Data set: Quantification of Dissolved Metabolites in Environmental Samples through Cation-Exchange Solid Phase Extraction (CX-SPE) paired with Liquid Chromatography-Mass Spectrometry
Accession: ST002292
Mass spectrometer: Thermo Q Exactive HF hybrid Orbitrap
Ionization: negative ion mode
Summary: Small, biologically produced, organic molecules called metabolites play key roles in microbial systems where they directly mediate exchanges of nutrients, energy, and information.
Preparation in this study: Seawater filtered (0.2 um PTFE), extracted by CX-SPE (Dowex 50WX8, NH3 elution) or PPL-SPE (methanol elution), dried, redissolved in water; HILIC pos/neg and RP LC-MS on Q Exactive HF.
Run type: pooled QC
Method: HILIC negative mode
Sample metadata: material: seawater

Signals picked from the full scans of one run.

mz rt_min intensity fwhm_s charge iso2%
227.500 18.26 4.0e4 54 - -
212.876 18.27 4.6e4 71 - -
137.071 18.29 4.3e4 12 - -
160.070 18.29 4.3e4 27 - -
141.020 18.29 3.9e4 6 - -
126.934 18.31 4.1e4 12 - -
141.000 18.32 9.3e4 46 - -
157.011 18.32 6.6e4 70 - -
223.074 18.34 5.0e4 11 - -
139.062 18.34 3.9e4 10 - -
201.089 18.34 3.8e4 44 - -
229.073 18.34 3.8e4 10 - -
114.935 18.37 9.3e4 9 - -
144.020 18.37 4.2e4 87 - -
188.083 18.37 3.8e4 21 - -
260.874 18.37 3.6e4 18 - -
61.002 18.39 2.0e5 9 - -
61.017 18.39 1.1e5 10 - -
122.024 18.40 4.2e4 83 - -
257.116 18.44 3.6e4 21 - -
61.010 18.45 4.9e4 6 - -
196.976 18.47 5.1e4 13 - -
164.035 18.47 3.6e4 24 - -
114.935 18.49 7.8e4 5 - -
61.027 18.49 4.5e4 12 - -
117.020 18.50 1.0e5 17 - -
119.044 18.50 4.3e4 32 - -
123.067 18.50 3.9e4 43 - -
136.015 18.52 4.0e4 26 - -
176.065 18.52 3.8e4 25 - -
109.003 18.52 3.6e4 14 - -
61.027 18.55 6.0e4 11 - -
125.899 18.57 6.2e4 63 - -
61.011 18.57 4.5e4 12 - -
114.935 18.64 7.5e4 9 - -
61.036 18.69 5.7e4 13 - -
61.009 18.69 4.0e4 41 - -
61.027 18.72 3.9e4 10 - -
122.024 18.72 3.6e4 13 - -
227.503 18.74 3.9e4 22 - -
61.002 18.77 2.4e5 5 - -
61.017 18.77 8.5e4 7 - -
157.086 18.80 3.8e4 25 - -
158.016 18.80 3.6e4 6 - -
115.076 18.82 1.4e5 299 - -
96.976 18.85 3.0e5 5 - -
171.102 18.87 4.9e4 8 - -
61.011 18.87 3.7e4 20 - -
61.001 18.92 1.6e5 13 - -
114.935 18.92 8.5e4 14 - -
328.880 18.92 4.2e4 40 - -
132.867 18.94 2.4e5 4 - -
232.925 18.94 1.5e5 5 - -
134.864 18.94 1.4e5 7 - -
99.925 18.94 9.5e4 7 - -
194.940 18.94 6.4e4 22 - -
270.993 18.94 4.2e4 10 - -
92.927 18.94 4.1e4 10 - -
139.014 19.00 4.1e4 67 - -
269.116 19.00 3.9e4 80 - -
122.054 19.02 4.0e4 87 - -
94.004 19.05 1.3e5 40 - -
94.040 19.05 6.3e4 6 - -
93.020 19.05 5.9e4 5 - -
150.030 19.07 1.3e5 64 - -
61.027 19.07 5.5e4 19 - -
212.134 19.08 4.6e4 15 - -
61.001 19.10 2.3e5 7 - -
174.042 19.12 4.1e4 23 - -
291.896 19.15 3.8e4 14 - -
212.016 19.17 5.2e4 7 - -
93.020 19.17 3.6e4 9 - -
61.996 19.18 2.5e5 10 - -
210.932 19.18 3.9e4 52 - -
205.997 19.18 3.8e4 12 - -
83.032 19.18 3.6e4 20 - -
272.922 19.18 3.6e4 8 - -
61.017 19.20 1.0e5 9 - -
79.956 19.20 5.1e4 74 - -
242.105 19.23 7.3e4 5 - -
114.935 19.23 7.0e4 10 - -
216.053 19.23 3.6e4 11 - -
246.898 19.28 5.0e4 14 - -
506.833 19.30 4.0e4 75 - -
66.017 19.32 3.8e4 12 - -
152.082 19.33 3.8e4 28 - -
61.027 19.35 6.0e4 23 - -
157.011 19.35 4.8e4 19 - -
227.105 19.35 4.4e4 82 - -
312.012 19.37 6.0e4 165 - -
61.010 19.38 3.7e4 16 - -
107.037 19.41 9.8e4 10 - -
225.004 19.41 4.3e4 10 - -
61.010 19.41 4.1e4 15 - -
352.863 19.41 3.7e4 25 - -
256.085 19.43 4.2e4 30 - -
61.017 19.46 1.5e5 6 - -
61.027 19.46 5.5e4 7 - -
217.085 19.46 3.6e4 42 - -
61.018 19.48 6.8e4 11 - -
124.040 19.48 4.2e4 46 - -
212.016 19.48 4.2e4 16 - -
250.948 19.48 3.6e4 111 - -
212.133 19.50 5.1e4 47 - -
204.913 19.53 9.1e4 146 - -
244.977 19.53 4.1e4 7 - -
61.002 19.55 1.4e5 6 - -
110.939 19.55 4.1e4 11 - -
61.027 19.58 5.9e4 16 - -
212.132 19.58 5.3e4 32 - -
215.069 19.58 4.9e4 62 - -
163.070 19.58 3.9e4 25 - -
149.083 19.58 3.8e4 35 - -
152.082 19.58 3.7e4 16 - -
188.066 19.58 3.7e4 8 - -
121.004 19.60 3.7e4 4 - -
188.094 19.61 6.3e4 28 - -
206.068 19.61 4.9e4 30 - -
251.106 19.61 4.5e4 49 - -
160.070 19.61 4.4e4 7 - -
231.089 19.61 4.4e4 48 - -
108.027 19.61 3.8e4 10 - -
186.067 19.61 3.7e4 38 - -
85.003 19.63 4.1e4 12 - -
227.498 19.65 3.7e4 11 - -
138.941 19.66 3.9e4 97 - -
61.002 19.68 1.9e5 6 - -
205.491 19.68 3.8e4 11 - -
114.935 19.70 7.4e4 24 - -
78.918 19.71 7.7e4 228 - -
204.989 19.73 1.9e5 15 - -
256.086 19.73 3.6e4 8 - -
154.959 19.75 6.4e4 138 - -
123.067 19.75 4.9e4 49 - -
227.105 19.75 4.3e4 82 - -
376.861 19.75 4.0e4 15 - -
176.065 19.78 4.4e4 21 - -
179.093 19.78 3.6e4 25 - -
61.002 19.80 1.7e5 11 - -
119.048 19.80 4.2e4 66 - -
207.053 19.80 4.2e4 15 - -
69.016 19.81 4.0e4 12 - -
94.004 19.83 1.3e5 31 - -
117.020 19.83 9.6e4 12 - -
61.027 19.83 5.5e4 13 - -
64.006 19.83 3.7e4 26 - -
66.017 19.84 3.9e4 20 - -
167.046 19.84 3.8e4 38 - -
138.941 19.86 4.3e4 17 - -
215.010 19.89 3.7e4 48 - -
350.871 19.91 6.8e4 91 - -
227.501 19.91 3.7e4 14 - -
298.915 19.93 3.5e4 21 - -
61.036 19.94 6.2e4 63 - -
61.027 19.94 5.7e4 35 - -
141.001 19.96 1.1e5 178 - -
61.017 19.96 1.1e5 7 - -
188.083 19.96 4.3e4 31 - -
61.004 20.06 4.2e4 5 - -
102.019 20.06 3.7e4 32 - -
194.057 20.08 4.4e4 40 - -
149.083 20.08 3.7e4 15 - -
174.954 20.11 8.0e4 198 - -
96.056 20.13 2.0e5 197 - -
377.984 20.13 3.6e4 14 - -
88.039 20.13 3.6e4 37 - -
250.948 20.14 3.8e4 29 - -
61.010 20.16 4.7e4 23 - -
82.960 20.16 3.7e4 34 - -
184.063 20.18 1.7e5 56 - -
117.020 20.18 9.8e4 23 - -
132.039 20.18 7.4e4 12 - -
125.071 20.18 6.9e4 54 - -
164.057 20.18 6.3e4 70 - -
253.085 20.18 5.2e4 38 - -
197.083 20.18 5.1e4 29 - -
179.093 20.18 3.9e4 21 - -
99.008 20.18 3.7e4 58 - -
188.046 20.19 3.7e4 34 - -
96.032 20.21 3.9e4 36 - -
208.935 20.22 7.4e4 151 - -
170.997 20.22 4.3e4 95 - -
124.040 20.24 3.9e4 47 - -
61.997 20.26 2.9e5 7 - -
227.501 20.26 4.2e4 15 - -
157.086 20.26 4.1e4 72 - -
267.101 20.27 5.0e4 25 - -
144.020 20.27 4.6e4 23 - -
221.068 20.27 3.9e4 56 - -
334.897 20.29 2.6e5 151 - -
95.060 20.29 7.8e4 66 - -
173.035 20.29 5.2e4 109 - -
69.016 20.29 4.1e4 12 - -
163.070 20.29 4.0e4 18 - -
216.053 20.29 3.7e4 18 - -
360.889 20.29 3.6e4 54 - -
220.084 20.31 7.9e4 99 - -
178.934 20.31 5.2e4 124 - -
227.069 20.31 4.0e4 8 - -
228.089 20.32 1.5e5 119 - -
224.094 20.32 7.4e4 21 - -
163.051 20.32 5.2e4 48 - -
181.052 20.32 3.9e4 28 - -
252.101 20.32 3.8e4 11 - -
77.969 20.34 9.9e4 326 - -
416.843 20.34 5.8e4 17 - -
143.071 20.36 6.2e4 37 - -
206.163 20.36 4.1e4 97 - -
61.115 20.37 2.1e5 11 - -
211.279 20.37 4.4e4 107 - -
113.023 20.37 3.7e4 41 - -
61.004 20.39 3.6e4 8 - -
134.865 20.41 4.4e4 21 - -
286.891 20.41 3.8e4 142 - -
239.141 20.44 3.9e4 16 - -
212.133 20.46 5.3e4 46 - -
143.036 20.47 8.0e4 42 - -
227.497 20.47 4.0e4 18 - -
181.052 20.47 3.7e4 15 - -
211.074 20.49 8.3e4 65 - -
124.059 20.49 4.8e4 97 - -
128.046 20.51 3.6e4 41 - -
347.887 20.52 4.2e4 70 - -
213.089 20.54 9.0e4 10 - -
163.070 20.54 4.3e4 28 - -
215.057 20.54 4.0e4 45 - -
291.896 20.54 3.9e4 36 - -
108.027 20.54 3.8e4 6 - -
184.007 20.55 7.5e4 128 - -
149.071 20.57 3.6e4 48 - -
176.046 20.59 1.1e5 77 - -
176.083 20.59 8.6e4 60 - -
217.073 20.59 8.5e4 65 - -
215.094 20.59 7.0e4 25 - -
122.024 20.59 6.1e4 92 - -
158.055 20.59 5.9e4 34 - -
187.073 20.59 4.7e4 66 - -
149.083 20.59 4.4e4 73 - -
146.965 20.60 7.0e4 147 - -
215.069 20.60 4.5e4 87 - -
259.096 20.60 4.0e4 50 - -
271.096 20.60 3.8e4 53 - -
85.040 20.62 1.6e5 174 - -
217.084 20.62 5.4e4 28 - -
61.009 20.62 4.5e4 16 - -
227.500 20.62 4.4e4 29 - -
88.039 20.62 3.6e4 18 - -
183.067 20.64 1.5e5 89 - -
158.047 20.64 1.4e5 88 - -
225.090 20.64 1.2e5 94 - -
199.062 20.64 1.1e5 64 - -
180.078 20.64 1.1e5 64 - -
149.035 20.64 9.3e4 67 - -
199.074 20.64 7.2e4 14 - -
119.035 20.64 6.2e4 11 - -
93.019 20.64 5.0e4 15 - -
231.089 20.64 4.9e4 39 - -
201.089 20.64 4.8e4 54 - -
258.100 20.64 4.6e4 49 - -
188.083 20.64 4.5e4 47 - -
174.042 20.64 4.4e4 48 - -
207.052 20.64 4.3e4 38 - -
61.009 20.64 4.2e4 45 - -
195.089 20.64 4.0e4 66 - -
159.011 20.64 3.8e4 20 - -
61.017 20.65 6.9e4 25 - -
257.116 20.65 4.9e4 120 - -
229.073 20.65 4.7e4 34 - -
188.046 20.65 4.1e4 63 - -
542.800 20.65 4.0e4 11 - -
61.027 20.67 5.8e4 18 - -
212.131 20.69 4.9e4 15 - -
158.016 20.69 3.8e4 25 - -
93.034 20.70 1.7e5 202 - -
154.025 20.70 3.6e4 44 - -
139.006 20.72 8.0e4 71 - -
114.935 20.74 7.9e4 47 - -
212.019 20.74 5.9e4 93 - -
171.102 20.74 3.6e4 28 - -
114.019 20.75 2.7e5 106 - -
201.078 20.75 1.9e5 119 - -
135.067 20.75 1.1e5 58 - -
88.003 20.75 7.2e4 113 - -
194.057 20.75 7.2e4 24 - -
176.065 20.75 6.9e4 21 - -
234.100 20.75 5.7e4 31 - -
66.017 20.75 5.7e4 28 - -
127.014 20.75 5.3e4 65 - -
131.043 20.75 5.1e4 130 - -
126.066 20.75 4.7e4 59 - -
96.032 20.75 4.2e4 13 - -
136.014 20.77 6.4e4 19 - -
125.054 20.77 3.7e4 30 - -
157.011 20.79 6.4e4 81 - -
209.068 20.79 4.1e4 83 - -
99.008 20.79 3.9e4 16 - -
104.024 20.80 1.2e5 59 - -
72.008 20.80 1.1e5 90 - -
241.085 20.80 7.2e4 23 - -
137.054 20.80 7.0e4 43 - -
244.084 20.80 6.6e4 32 - -
146.046 20.80 5.5e4 24 - -
93.028 20.80 5.0e4 93 - -
192.089 20.80 4.7e4 102 - -
108.027 20.80 3.7e4 22 - -
252.101 20.82 3.6e4 42 - -
144.975 20.83 1.6e5 260 - -
61.036 20.83 6.7e4 93 - -
108.045 20.83 5.8e4 105 - -
118.951 20.83 4.2e4 76 - -
195.067 20.83 3.9e4 16 - -
148.070 20.83 3.7e4 58 - -
144.056 20.85 2.6e5 166 - -
101.060 20.85 1.7e5 564 - -
119.061 20.85 1.3e5 89 - -
196.063 20.85 1.2e5 64 - -
165.041 20.85 8.9e4 39 - -
94.040 20.85 8.1e4 69 - -
153.030 20.85 7.0e4 79 - -
189.041 20.85 6.7e4 7 - -
228.070 20.85 6.7e4 51 - -
240.089 20.85 6.7e4 95 - -
178.073 20.85 6.1e4 33 - -
151.070 20.85 5.3e4 49 - -
129.045 20.85 4.3e4 37 - -
119.024 20.87 3.2e5 120 - -
146.072 20.87 2.4e5 165 - -
198.079 20.87 2.3e5 152 - -
216.089 20.87 2.1e5 90 - -
191.094 20.87 1.5e5 99 - -
185.083 20.87 1.2e5 121 - -
156.056 20.87 1.2e5 78 - -
147.031 20.87 1.1e5 65 - -
146.055 20.87 1.1e5 64 - -
162.078 20.87 1.1e5 24 - -
244.906 20.87 1.0e5 106 - -
115.029 20.87 1.0e5 65 - -
185.047 20.87 8.6e4 12 - -
219.089 20.87 8.4e4 28 - -
117.045 20.87 8.3e4 43 - -
237.090 20.87 7.9e4 78 - -
180.041 20.87 7.7e4 31 - -
84.044 20.87 6.6e4 96 - -
172.071 20.87 6.2e4 43 - -
144.020 20.87 6.1e4 42 - -
190.081 20.87 5.6e4 59 - -
152.082 20.87 5.2e4 63 - -
83.032 20.87 5.2e4 67 - -
165.066 20.87 4.9e4 37 - -
377.984 20.87 4.6e4 35 - -
179.093 20.87 3.7e4 8 - -
115.039 20.88 1.1e5 199 - -
116.034 20.90 7.9e4 60 - -
192.078 20.90 6.9e4 46 - -
61.004 20.90 5.9e4 12 - -
394.852 20.90 5.4e4 42 - -
92.050 20.92 1.9e5 353 - -
172.970 20.92 7.8e4 155 - -
163.070 20.92 4.9e4 37 - -
506.834 20.92 4.6e4 70 - -
227.497 20.92 4.3e4 22 - -
360.889 20.92 4.3e4 12 - -
238.109 20.92 3.6e4 30 - -
166.957 20.95 2.0e5 386 - -
96.969 20.95 1.3e5 387 - -
139.014 20.95 6.0e4 12 - -
269.116 20.95 4.7e4 89 - -
174.031 20.95 3.8e4 14 - -
258.922 20.95 3.7e4 41 - -
242.177 20.97 3.9e4 37 - -
436.836 20.98 6.0e4 54 - -
172.051 21.00 8.1e4 64 - -
138.941 21.00 3.6e4 41 - -
61.997 21.02 2.4e5 4 - -
114.935 21.02 8.3e4 7 - -
215.057 21.02 4.4e4 32 - -
171.102 21.02 3.6e4 13 - -
157.011 21.03 6.3e4 12 - -
212.131 21.03 4.3e4 7 - -
187.098 21.03 4.3e4 116 - -
89.014 21.05 1.9e5 65 - -
262.908 21.05 6.7e4 116 - -
120.971 21.05 6.6e4 132 - -
61.027 21.08 7.3e4 27 - -
116.934 21.10 4.6e4 82 - -
160.062 21.11 1.5e5 64 - -
146.035 21.13 2.9e5 66 - -
210.079 21.13 1.5e5 93 - -
159.031 21.13 1.1e5 28 - -
100.003 21.13 1.0e5 30 - -
169.052 21.13 9.1e4 65 - -
87.019 21.13 8.6e4 139 - -
255.101 21.13 7.8e4 26 - -
170.047 21.13 5.9e4 22 - -
125.899 21.13 5.9e4 36 - -
112.051 21.13 5.9e4 24 - -
113.023 21.13 4.3e4 41 - -
177.078 21.15 3.2e5 119 - -
160.051 21.15 3.1e5 114 - -
111.019 21.15 3.0e5 113 - -
